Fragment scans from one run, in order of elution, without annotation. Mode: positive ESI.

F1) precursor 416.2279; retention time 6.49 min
57.9040|33; 81.0491|53; 84.0640|37; 102.0461|30; 114.9690|28; 123.0971|328; 144.9760|24; 159.0630|65; 162.1070|35; 176.0510|80; 202.0661|539; 216.1150|999; 228.0461|21; 242.1000|42; 284.1240|42; 345.9580|33; 416.2331|622

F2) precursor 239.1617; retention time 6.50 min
44.9240|499; 55.0010|54; 56.9310|154; 58.9900|50; 63.0150|51; 64.9621|50; 68.9730|77; 72.9921|420; 81.0901|57; 85.0441|53; 90.9451|999; 105.0460|205; 111.0751|105; 121.0660|76; 123.0071|112; 133.1140|174; 147.1380|44; 149.0400|72; 160.9870|76; 163.0520|100; 165.0200|131; 167.0040|84; 170.9530|139; 179.0341|84; 197.0890|72; 210.9830|62; 221.1530|891; 224.9141|43

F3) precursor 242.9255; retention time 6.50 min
54.9480|32; 56.9430|150; 57.9650|44; 62.0391|117; 66.9140|55; 81.0581|197; 83.0331|34; 84.0421|92; 85.0421|129; 85.9961|20; 99.0510|25; 102.1141|999; 103.0670|62; 106.9620|36; 116.0130|53; 116.8630|27; 123.1470|365; 128.1200|63; 143.0410|245; 144.9970|118; 158.9490|31; 161.9820|22; 168.9710|29; 175.0390|24; 184.1040|24; 184.7741|21; 193.1531|123; 202.1100|278

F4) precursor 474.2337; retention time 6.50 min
81.0530|51; 102.0751|83; 115.0241|27; 133.9420|45; 158.9780|130; 176.0680|93; 184.1411|34; 203.0910|33; 216.1281|999; 216.9800|26; 219.9540|31; 226.9780|23; 242.0921|43; 259.8371|28; 260.1851|660; 260.8820|22; 269.9151|44; 285.9750|24; 298.1750|20; 338.0401|31; 406.0651|26

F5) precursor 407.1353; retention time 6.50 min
80.9650|138; 83.0160|72; 90.9471|172; 99.0750|27; 104.9911|36; 134.9460|999; 142.8930|54; 144.9740|56; 158.8980|67; 202.9810|272; 210.8150|29; 218.7670|42; 220.8910|73; 226.9651|50; 231.1041|38; 240.7420|28; 241.2611|25; 242.9261|88; 270.9000|385; 280.7760|34; 288.9440|60; 290.9270|30; 292.7060|81; 293.1360|75; 310.7490|73; 311.2250|36; 338.9730|96; 347.0851|25

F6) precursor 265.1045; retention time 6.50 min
57.0070|179; 57.9990|97; 58.9780|131; 80.9301|999; 82.9730|138; 84.0220|146; 85.0360|73; 91.0090|115; 98.9540|394; 102.0510|413; 116.9580|122; 123.1210|291; 128.9320|469; 135.0080|226; 145.0390|487; 149.0320|71; 158.9850|431; 162.9780|144; 176.9970|204; 184.1110|162; 189.0431|96; 193.1001|116; 196.8360|119; 202.0690|190; 205.0940|226; 215.2511|87; 221.9510|78; 222.9711|160

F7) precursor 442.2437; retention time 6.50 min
81.0900|111; 84.0660|71; 99.0030|88; 102.0780|266; 103.0360|38; 115.0120|45; 123.0950|471; 124.0580|43; 140.1390|38; 159.1420|85; 170.9970|40; 176.0500|96; 184.0831|67; 202.1510|104; 215.7570|59; 216.1210|905; 217.1920|72; 228.0901|999; 234.7471|34; 242.0460|94; 253.9580|55; 285.2930|103; 300.9560|56; 301.3470|40; 305.9700|54; 335.0580|211; 342.1001|40; 392.3210|56

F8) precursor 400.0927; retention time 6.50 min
56.9200|64; 80.9051|64; 88.0160|123; 123.1500|183; 129.1061|61; 143.1091|56; 158.0101|93; 184.1410|56; 193.0021|51; 196.0641|65; 202.0010|88; 214.9240|87; 215.8151|69; 220.0151|50; 221.1080|940; 240.9790|94; 247.0311|125; 258.1070|84; 258.7250|209; 259.0271|165; 263.9930|92; 269.0300|337; 276.9850|54; 295.0850|54; 299.9171|47; 332.0021|74; 350.2061|55; 352.2400|999

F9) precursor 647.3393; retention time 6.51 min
81.0410|37; 115.0220|23; 123.0920|182; 158.9640|50; 176.0030|29; 202.0960|118; 216.1501|999; 227.0081|26; 242.1701|43; 298.2810|57; 386.0350|54; 386.3380|77; 393.1030|20; 416.2641|24; 433.2370|571; 515.1780|23; 600.2880|41

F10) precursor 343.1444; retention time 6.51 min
72.9730|122; 84.0040|88; 90.9641|999; 102.1111|215; 105.0670|128; 115.0890|57; 123.1261|412; 143.0431|495; 145.1140|222; 148.9691|205; 158.9580|231; 162.9651|282; 181.1091|68; 184.2160|86; 189.1131|68; 202.1080|551; 206.7541|82; 207.1250|62; 215.1590|109; 215.9610|86; 217.0120|271; 220.0190|338; 226.9720|70; 242.8770|88; 245.1540|61; 274.8531|62; 283.1470|65; 325.0370|69

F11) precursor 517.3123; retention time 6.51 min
91.0881|116; 102.0880|999; 103.0870|188; 123.1070|236; 124.0880|86; 184.1760|216; 185.1520|94; 197.9770|96; 200.0601|187; 216.0640|340; 217.0400|93; 221.0441|190; 221.9931|147; 225.2551|106; 226.0190|133; 228.0641|109; 238.9811|164; 257.2361|288; 258.1940|315; 279.2191|85; 286.1450|163; 302.2170|342; 303.1870|376; 304.2890|145; 328.9800|91; 385.1620|207; 450.4100|435; 471.2670|215

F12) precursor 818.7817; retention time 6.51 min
90.9880|87; 158.9580|87; 190.9860|52; 216.9050|999; 226.9581|812; 270.9311|57; 274.7341|88; 284.8841|73; 294.6960|98; 295.0881|65; 299.0870|95; 342.8560|302; 352.8411|369; 360.6841|61; 362.6901|136; 371.0370|71; 410.8230|569; 420.7850|220; 438.9920|91; 442.9240|50; 449.2421|56; 478.8430|155; 479.2450|56; 488.8660|53; 514.8790|91; 528.9540|52; 569.1371|58; 608.5590|69

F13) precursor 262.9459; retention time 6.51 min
57.0300|92; 62.9390|65; 64.9341|282; 80.9400|460; 82.9471|885; 91.0181|154; 93.0830|66; 97.0980|90; 102.0530|66; 104.9501|114; 107.0560|74; 119.0841|64; 122.0410|189; 123.1660|101; 126.8331|78; 133.0500|78; 135.0710|999; 144.9881|139; 147.0151|129; 162.9060|100; 164.9731|66; 177.1090|62; 202.9341|653; 204.0490|83; 204.9820|103; 221.1310|93; 228.1180|65; 245.0750|163

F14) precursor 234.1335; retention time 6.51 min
56.9980|102; 57.9970|70; 70.9740|68; 75.0070|91; 80.9340|160; 83.0630|172; 84.0681|187; 89.0431|137; 92.9570|94; 97.0231|66; 98.9850|75; 101.1290|145; 111.0420|610; 123.0491|149; 129.1530|99; 131.9331|103; 144.9240|77; 146.9941|87; 149.9650|74; 155.0190|999; 157.8440|111; 173.0291|973; 174.0530|76; 175.9380|234; 185.9480|73; 199.0361|118; 216.0651|160; 217.0780|820

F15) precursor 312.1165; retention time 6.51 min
57.0120|36; 72.9730|86; 74.0500|33; 80.8980|65; 86.0201|61; 88.1161|21; 91.0570|225; 92.0331|23; 107.9051|52; 123.1070|38; 158.9451|24; 163.0040|26; 164.0770|45; 176.0311|999; 190.0580|58; 195.0891|39; 218.0890|24; 221.0660|241; 222.0370|252; 224.9690|97; 226.0190|110; 228.1420|22; 239.1330|131; 239.9810|393; 244.0250|62; 254.0790|26; 264.1460|533; 294.2320|43

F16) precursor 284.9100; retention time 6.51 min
62.8990|28; 80.8781|999; 84.0690|23; 90.9751|365; 99.0020|34; 105.0590|25; 134.9671|23; 142.9790|20; 144.0840|28; 148.9590|135; 158.9391|44; 159.9130|26; 202.1020|31; 216.9931|36; 227.0420|20; 267.1260|21; 268.8500|36

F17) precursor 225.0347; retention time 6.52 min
54.9370|494; 56.9620|31; 68.9510|31; 79.0161|67; 81.0691|198; 83.0010|26; 95.0320|28; 99.0291|23; 104.9871|999; 116.9621|86; 123.1320|21; 146.9740|56; 149.0830|24; 165.0540|33; 189.0070|22; 197.1680|36; 207.1420|34; 208.9830|23

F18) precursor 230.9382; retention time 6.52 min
56.9950|134; 64.9291|587; 69.0380|145; 80.9520|757; 82.8970|203; 90.9391|126; 96.9670|108; 101.0400|91; 105.0380|999; 109.0720|111; 111.0701|121; 120.9430|129; 129.0661|85; 133.0150|118; 145.0371|105; 146.9141|113; 154.8141|109; 156.9850|135; 158.9320|121; 162.8470|495; 166.9900|203; 171.1390|242; 175.0430|248; 185.0950|146; 188.9831|163; 203.1531|90; 212.8391|195; 213.2051|159

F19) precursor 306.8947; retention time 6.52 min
64.9720|51; 81.0010|145; 82.9660|55; 84.0030|47; 90.8990|987; 98.9980|51; 102.1171|66; 121.0490|74; 123.0520|63; 134.9841|61; 144.9751|78; 158.9020|81; 163.8510|63; 165.0760|60; 166.1010|87; 168.9920|48; 170.9500|999; 180.9460|47; 186.8420|57; 191.0330|181; 202.1821|48; 206.9120|56; 228.9581|69; 239.1230|55; 246.8060|57; 247.1120|53; 249.0551|531; 288.9690|95

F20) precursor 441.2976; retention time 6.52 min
66.9390|62; 81.0460|234; 98.9570|999; 102.0401|684; 123.0520|182; 128.1450|56; 134.9030|61; 140.1811|463; 143.0091|85; 168.9371|58; 176.9760|58; 184.1900|269; 202.1730|56; 209.1060|56; 216.0780|59; 244.9311|67; 270.9970|57; 305.0361|103; 315.1550|228; 334.8430|63; 335.2780|61; 341.2130|254; 351.9481|199; 352.3130|120; 353.1510|61; 373.0630|118; 383.1280|110; 423.2390|65

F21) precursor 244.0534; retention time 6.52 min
54.9761|397; 56.9100|137; 57.9420|68; 61.9650|74; 72.9370|109; 81.0480|116; 82.9901|532; 84.0171|105; 87.0611|437; 90.9460|87; 101.0061|124; 102.0281|433; 103.0500|224; 104.0770|411; 107.9631|151; 112.0180|63; 123.0120|171; 124.1051|109; 129.9680|75; 144.1001|999; 158.0171|67; 159.9840|225; 164.0490|261; 175.9830|122; 188.0950|74; 202.0190|107; 216.0051|101; 226.1250|158

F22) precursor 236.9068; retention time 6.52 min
59.0010|318; 68.9181|136; 81.0150|177; 88.9461|120; 90.9951|999; 95.0430|197; 105.0200|289; 109.0990|190; 111.0050|125; 121.1371|342; 135.0331|225; 137.0121|174; 140.9270|159; 141.9211|103; 144.9770|183; 145.9680|150; 146.9481|106; 159.0421|156; 161.1591|167; 162.9780|172; 164.9200|99; 177.1290|259; 179.0040|178; 191.0951|280; 192.0700|162; 195.0551|132; 219.0571|302; 220.0251|233

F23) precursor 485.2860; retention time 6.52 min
84.0800|31; 102.1200|815; 123.1180|67; 128.0651|44; 184.2010|999; 202.1370|59; 302.1750|207; 345.2961|22; 385.2310|204

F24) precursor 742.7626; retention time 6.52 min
80.9040|166; 90.9810|95; 217.0180|999; 219.0370|479; 226.9920|547; 230.9130|161; 274.9930|110; 284.9401|125; 287.0800|124; 288.7260|138; 334.7590|144; 343.0110|127; 344.9221|318; 356.7861|188; 367.1140|143; 403.1030|126; 410.7250|90; 412.7831|252; 420.9541|123; 422.9390|91; 424.7061|130; 434.9051|168; 470.5330|87; 470.9980|100; 480.7800|109; 488.6600|151; 492.8150|138; 532.6910|94

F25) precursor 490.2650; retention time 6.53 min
80.9861|109; 84.0751|64; 90.9890|96; 98.9060|72; 102.1300|830; 123.0850|345; 127.9980|89; 144.9970|142; 150.0370|94; 158.9970|74; 160.0461|55; 184.1020|158; 184.9830|63; 202.0351|82; 206.0990|75; 216.8120|99; 218.1710|91; 227.0590|67; 228.1990|102; 246.1620|999; 265.0341|54; 266.0400|51; 285.7910|50; 286.1160|57; 349.9011|52; 390.2220|151; 434.0771|56; 443.3640|51

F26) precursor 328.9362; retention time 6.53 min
64.8941|73; 80.9840|542; 82.9021|137; 90.9530|100; 99.0051|736; 102.0120|73; 104.9350|93; 123.0051|211; 135.0470|999; 144.9720|88; 148.8760|71; 162.8640|167; 174.9330|135; 177.0380|69; 181.0581|83; 183.0540|141; 197.0491|96; 202.0990|81; 203.0070|867; 216.1420|107; 220.9900|199; 222.0280|82; 240.0760|75; 242.9530|219; 255.1950|173; 268.9360|70; 270.7420|188; 271.1031|253

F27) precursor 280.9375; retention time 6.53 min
56.9700|196; 69.0120|96; 72.9680|407; 80.9400|544; 88.9180|113; 90.9891|749; 95.0540|114; 105.0020|241; 123.0790|195; 144.9060|999; 148.9100|135; 150.0800|101; 151.0010|155; 158.9070|118; 160.9180|119; 162.9250|177; 175.0120|264; 212.9860|353; 221.0030|433; 223.0290|674; 226.9060|97; 234.9810|314; 239.0520|108; 253.0230|154; 262.9920|147; 264.8710|238; 265.2250|146; 266.9880|557

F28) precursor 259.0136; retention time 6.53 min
54.9720|151; 57.9910|192; 71.0581|128; 80.9560|890; 82.9150|595; 85.9731|193; 88.0620|147; 95.0760|127; 100.9660|317; 111.0390|156; 123.0480|195; 128.9420|475; 130.0250|146; 132.9800|155; 142.0350|163; 156.9550|194; 157.9411|211; 158.9561|790; 161.0320|200; 166.9620|252; 175.0910|193; 182.8150|142; 184.9320|326; 189.0441|133; 191.0240|999; 213.0621|547; 215.0150|898; 241.1031|164

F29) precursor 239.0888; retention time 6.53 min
57.0280|163; 62.9461|58; 64.9990|56; 69.1001|83; 73.0081|366; 81.0520|127; 83.1031|64; 85.0350|68; 89.0520|398; 91.0350|894; 95.0050|165; 99.1101|72; 105.0360|218; 110.9530|120; 119.0930|77; 123.1490|151; 133.0760|134; 137.1060|68; 139.1031|61; 148.9561|132; 162.8771|109; 164.9820|99; 167.0671|70; 170.8820|105; 175.1411|62; 197.0390|72; 211.0991|67; 221.2290|999

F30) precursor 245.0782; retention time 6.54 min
54.9360|295; 57.0220|120; 64.9550|279; 80.9120|397; 83.0020|217; 84.0900|660; 84.9930|269; 86.1060|184; 87.0350|226; 99.0250|268; 101.9760|420; 105.0490|210; 119.1231|139; 126.0510|319; 144.0021|413; 144.9881|999; 160.9260|137; 162.9371|287; 171.1501|152; 177.0580|239; 184.9100|153; 199.0551|123; 201.8440|131; 202.1970|294; 204.0370|859; 217.0990|313; 222.1180|501; 227.1371|363

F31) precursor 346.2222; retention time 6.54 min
80.9201|391; 82.8910|101; 90.9360|454; 100.0711|60; 102.1050|999; 108.0750|137; 109.0911|69; 124.1400|250; 142.9550|413; 144.8820|95; 145.9310|58; 158.9390|159; 185.0211|59; 188.9770|132; 202.0241|72; 206.1490|99; 207.0420|136; 210.9931|200; 220.9670|90; 224.1290|353; 226.9931|55; 246.0710|283; 247.1180|568; 251.1021|64; 268.8910|65; 278.7840|115; 279.1190|105; 286.9651|72

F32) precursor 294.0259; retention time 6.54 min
56.9460|104; 58.0061|129; 61.9690|65; 81.0230|246; 82.0820|64; 83.0211|58; 84.0860|107; 85.0260|69; 90.9920|113; 100.9660|137; 102.0250|377; 103.0161|175; 123.1240|271; 124.1620|109; 143.0670|69; 144.9300|174; 146.0681|68; 156.9670|128; 159.0100|79; 163.9840|999; 171.1141|128; 175.9350|142; 193.0991|71; 202.0310|390; 203.0600|125; 221.0230|71; 225.9670|314; 258.1031|65

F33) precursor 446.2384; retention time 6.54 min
72.9950|272; 74.0060|90; 91.0400|328; 92.0620|105; 99.0900|979; 102.0110|297; 123.1180|177; 149.0230|135; 150.0461|57; 166.9460|138; 167.9670|89; 184.0780|105; 202.0551|123; 203.0830|96; 204.1920|89; 204.9631|52; 208.9271|122; 224.9720|70; 241.8090|65; 242.2330|55; 246.0830|145; 325.9810|66; 341.9120|198; 343.9780|101; 346.1071|150; 358.9910|334; 359.9810|999; 378.1291|63

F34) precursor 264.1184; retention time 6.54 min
57.9921|131; 62.0060|21; 80.9550|39; 82.9170|21; 84.0990|31; 100.0821|28; 102.0881|63; 123.1090|56; 144.1040|59; 161.9011|25; 163.9971|22; 195.9821|24; 202.1170|35; 204.0930|441; 206.0180|66; 219.9481|26; 221.0570|44; 222.0331|999; 246.0840|68; 247.1490|33; 264.1200|277

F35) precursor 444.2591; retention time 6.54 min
56.9141|78; 70.9651|109; 80.9960|22; 86.0881|69; 121.0991|42; 123.1400|53; 139.0750|145; 167.0311|34; 185.0320|223; 202.1790|33; 203.0880|999; 216.1880|62; 222.0860|41; 230.1490|56; 239.0850|41; 240.1591|34; 315.1920|25

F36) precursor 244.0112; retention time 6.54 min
54.9800|668; 56.9170|234; 58.0280|161; 61.9601|131; 73.0920|189; 81.0820|204; 83.0480|836; 84.0420|135; 84.9451|918; 87.0130|465; 101.1291|166; 102.0881|968; 102.9830|395; 104.1021|384; 107.9050|167; 111.9871|154; 115.1340|96; 123.1630|412; 124.1240|174; 144.0320|999; 145.1030|168; 159.8651|398; 163.9980|429; 176.0401|137; 188.1490|106; 201.9401|114; 215.9521|104; 226.0641|278

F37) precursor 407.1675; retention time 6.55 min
80.8960|77; 82.9270|82; 90.9430|161; 98.9900|103; 104.9710|50; 134.9330|999; 142.9461|60; 144.8711|47; 158.9070|45; 162.9751|28; 203.0410|251; 211.0140|24; 212.8860|27; 218.7710|52; 220.9730|57; 227.0220|34; 230.8800|24; 240.8940|60; 242.9480|45; 270.9010|257; 289.0540|146; 292.8750|97; 311.0670|78; 335.2111|23; 339.0830|115; 347.1611|26; 348.9890|26; 357.0850|25

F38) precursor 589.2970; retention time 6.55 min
90.8670|116; 123.0520|276; 133.0760|73; 156.8940|50; 158.1481|53; 158.9771|77; 184.1130|118; 190.8671|91; 201.9320|59; 202.2540|129; 216.1040|999; 217.0451|111; 249.1340|331; 289.0480|76; 298.3451|119; 328.0720|90; 328.9950|50; 354.0751|51; 375.2100|647; 385.1920|59; 388.9081|67; 389.2570|77; 390.7910|53; 401.1671|65; 453.1801|88; 457.1640|55; 521.1480|174; 542.3810|65

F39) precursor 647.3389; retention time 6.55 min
80.9350|64; 84.0360|61; 102.0700|51; 114.8980|40; 123.0411|211; 123.9651|147; 144.9521|39; 158.9630|72; 167.0851|82; 176.1501|96; 202.0710|110; 216.0771|999; 217.1310|714; 242.0091|55; 243.0520|40; 258.8831|39; 386.4090|51; 386.9110|56; 387.2581|138; 396.7310|38; 404.1010|45; 416.6641|39; 417.0921|77; 433.2400|450; 434.1960|712; 460.3690|48; 589.1000|41; 601.4330|76

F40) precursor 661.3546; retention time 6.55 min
80.1091|67; 81.0260|64; 89.0070|76; 90.9000|67; 102.0751|999; 114.9570|84; 123.0950|282; 133.0461|84; 158.9371|68; 163.0370|74; 184.2360|167; 202.1980|95; 215.9570|97; 226.7940|59; 246.2210|103; 301.9651|73; 342.1611|101; 358.2021|120; 371.3040|66; 407.0240|57; 417.1370|65; 482.3220|59; 514.2830|116; 514.6620|87; 521.2270|158; 561.2620|868; 614.2891|193; 651.6680|61

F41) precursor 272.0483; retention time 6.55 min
57.0251|64; 58.0021|999; 67.0170|39; 84.0520|106; 91.0760|42; 95.0311|32; 99.0490|40; 101.9960|44; 104.9481|58; 105.9391|34; 111.1241|37; 115.0311|113; 123.1590|572; 133.1260|35; 134.9090|70; 136.0520|96; 140.1060|73; 145.0641|60; 163.9831|64; 172.0611|36; 202.0700|79; 213.9190|27; 216.1701|38; 254.0170|26

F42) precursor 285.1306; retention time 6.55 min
57.0330|29; 62.9440|34; 80.9250|999; 84.0011|33; 91.0560|382; 99.0091|30; 116.9430|32; 123.0760|50; 134.9821|37; 144.9270|21; 149.0320|153; 158.9250|84; 159.9700|22; 160.9790|21; 216.9120|52; 224.9840|31; 227.0050|26; 268.8600|32

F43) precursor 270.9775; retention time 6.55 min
56.9510|28; 62.9040|20; 80.9560|99; 82.9340|56; 85.1050|22; 90.9270|59; 95.0720|20; 104.9790|454; 116.9920|98; 123.0571|70; 134.9200|999; 139.0790|21; 141.9920|21; 142.9371|35; 145.0081|43; 158.0961|28; 164.9980|34; 171.1040|23; 197.0111|35; 202.9870|114; 213.0270|34; 220.9570|54; 228.9360|40; 243.0380|36

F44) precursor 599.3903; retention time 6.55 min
81.0540|41; 84.0730|98; 102.1111|411; 123.0971|136; 158.8021|22; 166.0850|98; 184.1931|817; 184.8381|23; 202.0800|54; 215.7750|40; 216.1201|784; 241.9760|36; 285.1820|46; 298.1750|999; 302.1501|144; 324.3040|30; 385.2810|434; 416.2300|83; 459.3050|73; 467.3741|70; 499.2451|245; 499.6910|28

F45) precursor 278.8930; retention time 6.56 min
57.0261|98; 58.9910|20; 61.0161|23; 80.9270|411; 82.9360|79; 90.9570|143; 105.0340|21; 142.8960|103; 148.9910|999; 220.9450|89

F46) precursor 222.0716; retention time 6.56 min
57.9980|23; 72.9761|307; 74.0410|194; 80.9040|56; 86.9830|32; 91.0340|406; 92.0300|232; 100.0530|36; 150.0330|26; 162.0660|28; 163.9070|24; 166.0850|54; 174.1260|21; 201.9510|41; 204.0300|999; 207.0981|22; 208.0310|36

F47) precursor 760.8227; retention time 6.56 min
80.8790|38; 90.9850|122; 158.8650|122; 216.9230|657; 226.9171|999; 284.7950|92; 285.1450|38; 295.0121|85; 352.9301|494; 353.9891|21; 360.8690|23; 362.8641|142; 372.7640|44; 380.8760|29; 406.8860|52; 420.9240|229; 429.0230|30; 430.9070|93; 441.0500|35; 453.0980|25; 460.9420|37; 468.8581|33; 488.8590|43; 497.1171|24; 506.8451|23; 510.6600|27; 552.7971|23; 570.6570|22

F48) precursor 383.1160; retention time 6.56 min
80.8690|78; 82.9680|28; 121.0301|48; 123.0620|35; 135.0621|148; 174.9820|30; 188.9631|63; 203.0580|999; 206.9620|47; 209.0160|27; 216.0341|42; 216.9660|26; 230.9001|33; 241.9770|152; 246.9650|102; 255.0350|30; 256.9190|43; 260.0041|35; 266.8771|32; 268.8320|49; 289.0261|25; 314.8300|87; 315.2840|35; 322.6920|43; 323.0581|50; 324.9600|45; 327.1790|27; 343.0300|32

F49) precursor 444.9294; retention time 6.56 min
73.0001|252; 81.0040|90; 91.0070|532; 105.0390|327; 123.1560|46; 134.9650|162; 148.9950|204; 158.9070|241; 167.0401|147; 172.9150|248; 191.0350|114; 223.0920|68; 225.0121|87; 226.9610|196; 239.0890|53; 240.9200|564; 249.0060|106; 250.8551|48; 266.9910|56; 270.9001|54; 301.0421|49; 308.9410|220; 324.9880|127; 331.0340|132; 340.9500|227; 343.0190|60; 358.9410|999; 429.0941|47

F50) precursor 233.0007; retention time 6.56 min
56.9441|250; 58.9950|115; 62.9631|123; 69.0920|108; 81.0880|102; 82.9701|288; 85.0040|104; 89.0551|87; 95.0731|129; 96.8980|999; 105.0190|857; 107.0001|99; 121.0590|133; 131.1020|88; 133.0210|108; 135.0870|100; 143.0951|80; 144.9840|140; 149.0340|210; 153.0140|131; 158.9881|169; 162.9120|88; 164.8471|104; 175.1031|130; 187.0460|88; 191.0490|91; 204.9010|82; 214.9890|502

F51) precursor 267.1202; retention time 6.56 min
57.0180|138; 62.9860|94; 64.9280|90; 68.9970|113; 80.9171|999; 82.9551|498; 84.9260|187; 88.9570|102; 90.9821|169; 98.9930|191; 104.9251|88; 123.0750|152; 130.9050|78; 132.9580|91; 140.9060|290; 145.0730|83; 148.9360|93; 162.9830|123; 164.8930|91; 179.0960|142; 189.1020|181; 189.9980|84; 198.9290|209; 207.1180|121; 209.1340|332; 221.1001|84; 225.1070|90; 249.1070|103

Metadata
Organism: Homo sapiens
Acquired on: Orbitrap Eclipse
Method: MS/MS in quadrupole linear ion trap
Material: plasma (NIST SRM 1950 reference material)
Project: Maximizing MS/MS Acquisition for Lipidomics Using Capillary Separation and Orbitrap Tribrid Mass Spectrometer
